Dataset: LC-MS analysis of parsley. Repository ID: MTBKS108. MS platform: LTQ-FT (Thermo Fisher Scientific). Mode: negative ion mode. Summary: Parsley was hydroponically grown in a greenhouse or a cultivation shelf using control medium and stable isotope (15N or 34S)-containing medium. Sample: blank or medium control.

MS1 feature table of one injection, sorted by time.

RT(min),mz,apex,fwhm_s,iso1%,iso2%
96.89,539.359,1.2e3,182,-,-
96.94,1026.944,8.5e2,103,-,-
96.99,526.183,3.1e3,23,-,-
96.99,649.987,2.9e3,20,-,-
96.99,690.609,2.1e3,31,-,-
96.99,485.283,1.5e3,140,-,-
96.99,671.437,8.5e2,35,-,-
97.08,334.855,8.8e2,54,-,-
97.13,581.569,3.0e3,26,-,-
97.13,613.878,2.3e3,29,-,-
97.13,736.653,2.0e3,26,-,-
97.13,1104.952,1.8e3,20,-,-
97.13,789.265,1.2e3,55,-,-
97.13,511.365,1.1e3,72,-,-
97.13,563.308,8.1e2,83,-,-
97.18,442.008,1.8e3,45,-,-
97.18,281.071,1.1e3,130,-,-
97.18,958.957,1.1e3,149,-,-
97.18,549.292,8.3e2,14,-,-
97.23,499.364,1.1e3,97,-,-
97.23,482.428,1.1e3,81,-,-
97.23,468.236,8.1e2,66,-,-
97.27,736.667,2.7e3,45,-,-
97.27,690.626,2.5e3,54,-,-
97.32,480.450,2.9e3,20,-,-
97.32,613.902,2.8e3,34,-,-
97.32,690.641,2.5e3,34,-,-
97.32,1104.995,2.2e3,45,-,-
97.32,850.011,1.9e3,54,-,-
97.32,409.271,1.6e3,43,-,-
97.32,1034.844,1.6e3,48,-,-
97.32,1348.937,1.4e3,51,-,-
97.32,502.285,1.3e3,34,-,-
97.32,789.298,1.1e3,23,-,-
97.32,960.968,8.2e2,37,-,-
97.37,831.952,8.9e2,37,-,-
97.41,649.978,1.5e3,11,-,-
97.41,1080.767,8.6e2,14,-,-
97.41,552.479,8.4e2,23,-,-
97.46,1004.556,1.4e3,57,-,-
97.46,585.365,8.2e2,57,-,-
97.51,1381.205,2.5e3,17,-,-
97.51,409.261,2.2e3,28,-,-
97.51,552.500,2.0e3,26,-,-
97.51,381.038,1.1e3,20,-,-
97.51,625.468,1.1e3,60,-,-
97.51,315.145,9.3e2,94,-,-
97.51,520.092,8.8e2,17,-,-
97.56,876.953,1.2e3,245,-,-
97.56,567.391,1.0e3,59,-,-
97.61,592.576,1.3e3,65,-,-
97.61,311.169,1.2e3,62,-,-
97.65,480.443,2.8e3,48,-,-
97.65,613.891,2.8e3,43,-,-
97.65,552.504,2.1e3,23,-,-
97.65,356.455,1.0e3,23,-,-
97.65,1112.652,9.3e2,40,-,-
97.65,381.042,9.1e2,14,-,-
97.65,681.450,8.9e2,54,-,-
97.70,569.370,8.1e2,115,-,-
97.75,526.223,1.9e3,20,-,-
97.79,650.028,2.8e3,31,-,-
97.79,409.280,1.1e3,25,-,-
97.79,553.375,8.5e2,51,-,-
97.79,537.489,8.5e2,45,-,-
97.79,762.598,8.2e2,28,-,-
97.84,920.844,1.3e3,60,-,-
97.84,502.298,1.1e3,34,-,-
97.84,425.021,8.6e2,17,-,-
97.84,381.053,8.1e2,17,-,-
97.89,613.932,2.4e3,14,-,-
97.89,409.294,1.5e3,23,-,-
97.89,391.283,1.0e3,14,-,-
97.89,826.957,9.3e2,54,-,-
97.89,341.234,9.2e2,91,-,-
97.89,812.957,9.1e2,81,-,-
97.89,468.235,8.8e2,28,-,-
97.89,327.254,8.1e2,126,-,-
97.93,736.685,2.4e3,23,-,-
97.93,520.342,1.8e3,31,-,-
97.93,442.019,1.5e3,17,-,-
97.93,483.333,1.1e3,81,-,-
97.93,257.213,1.0e3,39,-,-
97.93,451.074,9.2e2,43,-,-
97.98,408.269,2.8e3,90,-,-
97.98,539.271,9.9e2,82,-,-
97.98,326.188,9.8e2,20,-,-
97.98,489.271,9.6e2,82,-,-
97.98,641.428,8.6e2,20,-,-
98.03,269.213,1.4e3,53,-,-
98.03,784.447,1.1e3,25,-,-
98.03,439.343,1.0e3,59,-,-
98.07,271.228,1.5e3,57,-,-
98.07,430.974,1.2e3,82,-,-
98.07,755.528,9.0e2,85,-,-
98.07,837.481,8.8e2,34,-,-
98.07,1194.925,8.6e2,79,-,-
98.07,468.235,8.4e2,47,-,-
98.12,793.515,1.2e3,34,-,-
98.12,368.281,1.1e3,25,-,-
98.12,311.223,9.5e2,20,-,-
98.12,1112.638,9.5e2,28,-,-
98.12,397.296,8.7e2,64,-,-
98.12,401.182,8.2e2,28,-,-
98.17,381.302,1.1e3,67,-,-
98.17,535.276,1.0e3,23,-,-
98.17,356.455,1.0e3,17,-,-
98.17,441.989,8.9e2,31,-,-
98.21,649.991,3.1e3,22,-,-
98.21,480.433,2.9e3,20,-,-
98.21,1227.746,1.4e3,14,-,-
98.21,502.273,1.3e3,25,-,-
98.21,425.001,1.1e3,14,-,-
98.21,1129.423,1.0e3,108,-,-
98.21,465.432,9.2e2,64,-,-
98.21,627.447,8.9e2,42,-,-
98.21,749.430,8.3e2,59,-,-
98.26,526.182,3.0e3,14,-,-
98.26,849.980,1.6e3,28,-,-
98.26,285.029,1.2e3,87,-,-
98.26,381.032,1.1e3,17,-,-
98.26,334.850,9.6e2,11,-,-
98.31,521.261,9.6e2,64,-,-
98.31,567.427,8.3e2,90,-,-
98.36,555.391,1.2e3,62,-,-
98.36,533.389,8.8e2,22,-,-
98.36,411.348,8.5e2,68,-,-
98.40,639.448,8.9e2,105,-,-
98.45,480.453,2.7e3,17,29,-
98.45,736.684,2.5e3,14,-,-
98.45,1105.012,2.0e3,8,-,-
98.45,409.276,1.5e3,28,-,-
98.50,613.904,2.1e3,17,-,-
98.50,781.954,1.1e3,36,-,-
98.50,455.338,1.0e3,142,-,-
98.50,468.237,8.3e2,17,-,-
98.50,373.187,8.0e2,94,-,-
98.54,526.180,3.1e3,17,-,-
98.54,613.872,2.4e3,17,-,-
98.54,409.251,1.1e3,20,-,-
98.54,516.234,1.0e3,99,-,-
98.54,1112.677,9.7e2,22,-,-
98.54,559.313,8.0e2,31,-,-
98.59,487.255,8.9e2,28,-,-
98.59,334.854,8.5e2,28,-,-
98.63,920.825,1.4e3,61,-,-
98.63,1117.755,1.0e3,25,-,-
98.63,579.303,9.5e2,193,-,-
98.63,602.171,8.7e2,25,-,-
98.68,613.896,2.7e3,14,-,-
98.68,480.445,2.5e3,33,-,-
98.68,1227.759,1.4e3,28,-,-
98.68,751.780,1.2e3,127,-,-
98.68,625.433,9.9e2,42,-,-
98.68,931.944,8.1e2,36,-,-
98.73,271.228,2.4e3,30,-,-
98.77,613.888,3.0e3,44,-,-
98.77,849.995,2.1e3,36,-,-
98.77,1004.531,1.7e3,73,-,-
98.77,516.729,9.3e2,50,-,-
98.77,259.119,8.1e2,83,-,-
98.82,313.239,1.2e3,11,-,-
98.82,409.333,1.0e3,28,-,-
98.82,431.229,9.3e2,59,-,-
98.82,448.263,8.8e2,42,-,-
98.87,1381.206,3.0e3,59,-,-
98.87,1104.981,2.5e3,36,-,-
98.87,409.258,1.8e3,36,-,-
98.87,789.282,1.5e3,70,-,-
98.87,697.453,1.1e3,28,-,-
98.87,356.456,1.1e3,33,-,-
98.87,425.003,1.0e3,33,-,-
98.91,285.029,1.4e3,80,-,-
98.91,811.474,1.4e3,80,-,-
98.91,381.338,8.6e2,50,-,-
98.91,595.495,8.0e2,31,-,-
98.96,690.617,2.7e3,19,-,-
98.96,381.034,1.5e3,42,-,-
98.96,279.233,1.1e3,33,-,-
98.96,345.156,1.0e3,66,-,-
98.96,311.223,1.0e3,88,-,-
98.96,595.530,9.5e2,114,-,-
98.96,409.297,8.7e2,53,-,-
98.96,334.848,8.2e2,50,-,-
99.00,408.269,2.9e3,36,-,-
99.00,520.342,1.9e3,53,-,-
99.00,379.322,1.7e3,44,-,-
99.00,468.235,1.3e3,28,-,-
99.00,479.339,8.7e2,30,-,-
99.00,499.364,8.4e2,25,-,-
99.00,781.956,8.0e2,47,-,-
99.05,508.199,1.7e3,98,-,-
99.05,341.270,1.4e3,33,-,-
99.05,958.957,1.1e3,25,-,-
99.05,480.450,1.1e3,14,-,-
99.05,579.537,9.7e2,78,-,-
99.05,551.469,8.8e2,31,-,-
99.05,445.243,8.6e2,17,-,-
99.10,469.230,1.1e3,69,-,-
99.10,281.070,9.8e2,150,-,-
99.14,779.517,1.5e3,64,-,-
99.14,837.480,1.4e3,50,-,-
99.14,427.307,1.0e3,78,-,-
99.19,690.582,2.7e3,17,-,-
99.19,539.396,1.6e3,145,-,-
99.19,399.239,1.1e3,17,-,-
99.19,844.095,9.9e2,39,-,-
99.24,480.420,2.7e3,36,-,-
99.24,441.987,1.9e3,28,-,-
99.24,409.250,1.4e3,33,-,-
99.24,1081.767,1.3e3,36,-,-
99.24,597.400,1.2e3,39,-,-
99.24,381.025,1.2e3,33,-,-
99.24,424.990,1.0e3,25,-,-
99.24,679.588,9.1e2,78,-,-
99.28,649.957,2.4e3,11,-,-
99.28,527.199,8.9e2,36,-,-
99.33,408.269,2.4e3,19,-,-
99.33,277.145,1.5e3,36,-,-
99.33,683.438,1.0e3,81,-,-
99.33,623.453,9.1e2,25,-,-
99.33,527.360,8.0e2,17,-,-
99.37,1104.946,2.4e3,22,-,-
99.37,557.333,1.3e3,27,-,-
99.37,397.297,9.1e2,30,-,-
99.37,396.320,8.8e2,11,-,-
99.37,334.842,8.7e2,28,-,-
99.37,571.386,8.4e2,47,-,-
99.42,313.239,1.4e3,22,-,-
99.42,752.570,1.4e3,72,-,-
99.42,812.956,1.0e3,25,-,-
99.42,468.235,9.0e2,33,-,-
99.42,423.384,8.5e2,22,-,-
99.46,520.973,1.1e3,19,-,-
99.46,516.727,9.6e2,33,-,-
99.46,876.952,8.7e2,33,-,-
99.46,547.313,8.0e2,41,-,-
99.51,690.593,2.1e3,19,-,-
99.51,552.479,1.7e3,27,-,-
99.51,489.271,1.1e3,22,-,-
99.51,327.254,1.1e3,77,-,-
99.51,694.957,8.9e2,50,-,-
99.56,1104.986,2.5e3,27,-,-
99.56,431.229,1.2e3,38,-,-
99.56,1144.929,9.3e2,72,-,-
99.56,1112.694,8.7e2,22,-,-
99.60,408.269,2.7e3,14,-,-
99.60,326.188,1.2e3,44,-,-
99.60,1026.943,1.1e3,97,-,-
99.60,487.256,9.9e2,22,-,-
99.60,523.276,9.1e2,41,-,-
99.60,505.266,8.9e2,165,-,-
99.60,653.536,8.8e2,41,-,-
99.60,551.395,8.3e2,22,-,-
99.60,581.515,8.2e2,91,-,-
99.60,356.439,8.0e2,27,-,-
99.65,526.163,2.8e3,19,-,-
99.65,581.545,2.4e3,19,-,-
99.65,689.573,1.3e3,97,-,-
99.65,651.556,1.2e3,33,-,-
99.65,755.436,1.1e3,14,-,-
99.65,439.307,1.0e3,49,-,-
99.65,785.506,1.0e3,108,-,-
99.65,563.504,9.0e2,24,-,-
99.65,474.287,8.8e2,24,-,-
99.65,425.291,8.3e2,14,-,-
99.69,526.213,1.1e3,19,-,-
99.69,995.941,1.1e3,82,-,-
99.69,405.286,9.8e2,58,-,-
99.74,585.437,1.2e3,24,-,-
99.74,459.370,1.2e3,35,-,-
99.74,523.474,1.2e3,30,-,-
99.74,423.348,1.2e3,49,-,-
99.74,437.328,1.1e3,24,-,-
99.74,621.546,9.8e2,41,-,-
99.74,657.458,8.8e2,16,-,-
99.78,409.267,2.2e3,35,-,-
99.78,1004.535,2.1e3,27,-,-
99.78,706.454,1.1e3,156,-,-
99.78,387.203,1.1e3,30,-,-
99.78,271.228,9.8e2,30,-,-
99.83,789.283,1.6e3,30,-,-
99.83,980.939,1.6e3,46,-,-
99.83,356.456,1.3e3,35,-,-
99.83,844.095,1.2e3,27,-,-
99.87,424.998,1.5e3,27,-,-
99.87,707.655,1.2e3,68,-,-
99.87,533.389,9.7e2,30,-,-
99.96,1104.949,3.2e3,24,-,-
99.96,409.251,2.0e3,35,-,-
99.96,920.799,1.9e3,21,-,-
99.96,833.519,1.5e3,19,-,-
99.96,957.130,1.1e3,82,-,-
99.96,365.306,1.0e3,19,-,-
100.01,461.295,1.9e3,60,-,-
100.01,955.863,1.7e3,67,-,-
100.01,426.227,1.0e3,71,-,-
100.01,958.955,1.0e3,35,-,-
100.01,409.243,1.0e3,13,-,-
100.05,849.972,2.9e3,35,-,-
100.05,441.991,2.5e3,46,-,-
100.05,641.383,2.3e3,112,-,-
100.05,702.546,1.8e3,13,-,-
100.05,789.261,1.6e3,35,-,-
100.05,480.414,1.4e3,21,-,-
100.05,315.711,8.2e2,30,-,-
100.10,552.486,2.9e3,35,-,-
100.10,502.262,1.9e3,30,-,-
100.10,931.945,1.4e3,29,-,-
100.10,273.135,1.3e3,141,-,-
100.14,1348.937,3.2e3,26,-,-
100.14,1194.926,1.8e3,31,-,-
100.14,1112.717,1.6e3,32,-,-
100.14,465.359,1.5e3,21,-,-
100.14,315.145,1.3e3,40,-,-
100.18,557.334,1.8e3,15,-,-
100.18,399.275,1.7e3,25,-,-
100.22,441.359,3.1e3,85,-,-
100.22,1129.422,2.4e3,42,-,-
100.22,553.375,2.0e3,28,-,-
100.22,750.994,1.9e3,21,-,-
100.22,1118.881,1.8e3,48,-,-
100.22,547.313,1.5e3,16,-,-
100.22,439.306,1.5e3,26,-,-
100.22,495.369,1.4e3,26,-,-
100.22,567.302,1.1e3,45,-,-
100.27,613.433,2.7e3,55,-,-
100.27,593.552,2.5e3,33,-,-
100.27,635.357,2.5e3,140,-,-
100.27,517.596,2.0e3,45,-,-
100.27,313.239,1.8e3,46,-,-
100.27,637.432,1.7e3,20,-,-
100.27,579.536,1.7e3,23,-,-
100.27,675.388,1.6e3,106,-,-
100.27,669.422,1.6e3,23,-,-
100.27,565.411,1.6e3,34,-,-
100.27,301.130,1.2e3,29,-,-
100.31,1034.844,2.7e3,15,-,-
100.31,581.407,2.5e3,143,-,-
100.31,455.302,2.1e3,18,-,-
100.31,405.287,1.8e3,23,-,-
100.31,403.198,1.8e3,25,-,-
100.31,448.262,1.7e3,36,-,-
100.31,635.563,1.6e3,31,-,-
100.31,289.129,1.6e3,20,-,-
100.31,356.449,1.5e3,36,-,-
100.31,413.218,1.4e3,20,-,-
100.35,380.977,3.0e3,28,-,-
100.35,471.370,2.7e3,23,-,-
100.35,958.955,2.4e3,52,-,-
100.35,555.266,2.2e3,28,-,-
100.35,581.516,2.0e3,23,-,-
100.35,551.469,2.0e3,35,-,-
100.35,281.071,2.0e3,28,-,-
100.35,609.474,1.8e3,18,-,-
100.35,455.338,1.6e3,18,-,-
100.39,541.375,2.9e3,38,-,-
100.39,1026.943,2.4e3,25,-,-
100.39,681.453,2.3e3,23,-,-
100.39,515.300,2.0e3,28,-,-
100.39,557.406,1.8e3,20,-,-
100.39,330.980,1.7e3,20,-,-
100.39,551.505,1.4e3,50,-,-
100.43,778.587,2.4e3,23,-,-
100.43,647.343,2.1e3,28,-,-
100.43,481.782,1.9e3,44,-,-
100.43,615.412,1.6e3,33,-,-
100.47,285.029,2.7e3,75,-,-
100.47,895.948,2.7e3,10,-,-
100.47,954.591,2.7e3,15,-,-
100.47,593.515,2.6e3,41,-,-
100.47,1033.840,2.1e3,38,-,-
100.47,449.945,1.9e3,28,-,-
100.47,826.956,1.9e3,43,-,-
100.47,367.286,1.4e3,13,-,-
100.52,1118.875,2.5e3,15,-,-
100.52,796.472,2.2e3,30,-,-
100.52,637.346,2.2e3,13,-,-
100.52,516.222,2.1e3,43,-,-
100.52,595.298,2.0e3,45,-,-
100.52,600.343,1.9e3,18,-,-
100.52,607.458,1.8e3,22,-,-
100.52,641.427,1.5e3,20,-,-
100.52,463.219,1.3e3,36,-,-
100.56,623.454,2.2e3,33,-,-
100.56,697.489,2.2e3,25,-,-
100.56,513.380,2.2e3,38,-,-
100.56,427.307,2.1e3,33,-,-
100.56,565.323,2.1e3,40,-,-
100.56,595.495,2.0e3,35,-,-
100.60,381.029,2.9e3,15,-,-
100.60,669.460,2.6e3,35,-,-
100.60,451.343,2.6e3,100,-,-
100.60,497.348,2.1e3,15,-,-
100.60,443.302,2.1e3,41,-,-
100.60,539.359,1.8e3,51,-,-
100.60,499.364,1.8e3,38,-,-
100.60,908.961,1.8e3,50,-,-
100.64,569.406,3.0e3,113,-,-
100.64,373.187,2.7e3,55,-,-
